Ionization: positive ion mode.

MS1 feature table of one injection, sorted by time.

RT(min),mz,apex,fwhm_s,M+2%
15.22,182.963,6.4e1,50,-
15.22,608.597,3.8e1,5,-
15.22,799.525,3.1e1,3,-
15.22,690.685,2.9e1,4,-
15.22,286.908,2.1e1,5,-
15.23,138.978,3.2e1,28,-
15.23,609.608,2.7e1,4,-
15.23,636.412,2.4e1,7,-
15.24,186.980,5.7e1,20,-
15.24,610.618,2.8e1,5,-
15.24,615.406,2.4e1,5,-
15.24,630.598,2.4e1,3,-
15.25,471.321,6.2e1,8,-
15.25,314.269,5.9e1,6,-
15.25,284.911,3.7e1,15,-
15.25,662.653,2.6e1,6,-
15.25,518.466,2.0e1,6,-
15.26,632.597,3.9e1,7,-
15.26,602.555,3.2e1,8,-
15.26,650.654,2.6e1,4,-
15.26,616.574,2.5e1,5,-
15.26,692.692,2.0e1,3,-
15.26,589.231,8.4e1,7,-
15.26,524.516,5.6e1,10,-
15.26,568.568,3.8e1,18,-
15.26,308.295,3.7e1,5,-
15.26,636.629,3.7e1,8,-
15.26,526.530,3.4e1,12,-
15.26,450.379,2.9e1,11,-
15.26,535.491,2.5e1,12,-
15.27,186.983,6.0e1,3,-
15.27,529.248,5.6e1,11,-
15.27,610.625,3.2e1,3,-
15.27,302.980,3.2e1,10,-
15.27,453.779,3.1e1,13,-
15.27,117.961,3.0e1,25,-
15.27,544.479,2.7e1,5,-
15.27,656.603,2.3e1,16,-
15.27,586.532,2.2e1,12,-
15.27,616.409,2.1e1,4,-
15.28,245.881,3.2e1,6,-
15.28,531.259,2.9e1,4,-
15.28,565.543,2.8e1,3,-
15.28,559.387,2.6e1,4,-
15.28,549.511,2.1e1,3,-
15.28,103.958,2.0e1,10,-
15.29,393.198,5.5e1,5,-
15.29,165.988,3.9e1,6,-
15.29,520.481,3.7e1,5,-
15.29,560.513,3.5e1,7,-
15.29,598.626,2.5e1,6,-
15.29,607.582,2.5e1,5,-
15.29,589.424,2.2e1,3,-
15.30,142.989,4.6e1,20,-
15.30,559.127,4.5e1,3,-
15.30,496.484,3.3e1,6,-
15.30,114.014,2.9e1,24,-
15.30,635.622,2.8e1,5,-
15.30,967.544,2.7e1,9,-
15.30,642.598,2.6e1,4,-
15.30,449.261,2.6e1,5,-
15.30,530.256,2.3e1,6,-
15.30,482.472,2.1e1,4,-
15.30,629.175,2.1e1,3,-
15.30,686.655,2.0e1,11,-
15.31,463.301,8.0e1,3,-
15.31,115.965,6.0e1,35,-
15.31,536.507,4.6e1,4,-
15.31,641.253,4.6e1,3,-
15.31,634.617,4.1e1,12,-
15.31,599.411,4.0e1,6,-
15.31,602.550,3.3e1,6,-
15.31,357.297,2.8e1,3,-
15.31,513.296,2.1e1,4,-
15.31,678.683,2.0e1,7,-
15.31,592.257,8.0e1,5,-
15.31,101.008,3.6e1,23,-
15.31,156.991,2.2e1,6,-
15.32,562.520,5.1e1,5,-
15.32,600.412,3.9e1,5,-
15.32,485.278,3.4e1,4,-
15.32,602.565,3.0e1,8,-
15.32,539.531,2.8e1,11,-
15.32,609.600,2.2e1,5,-
15.33,617.406,4.8e1,4,-
15.33,505.248,4.6e1,9,-
15.33,651.647,2.5e1,7,-
15.33,100.958,2.4e1,23,-
15.33,447.256,2.2e1,5,-
15.33,256.908,2.0e1,6,-
15.34,828.532,5.6e1,4,-
15.34,592.574,4.7e1,3,-
15.34,582.586,4.1e1,8,-
15.34,526.519,3.5e1,5,-
15.34,628.571,2.8e1,4,-
15.34,453.787,2.7e1,5,-
15.34,600.540,2.6e1,4,-
15.35,427.296,6.7e1,8,-
15.35,145.956,5.2e1,37,-
15.35,522.497,5.2e1,15,-
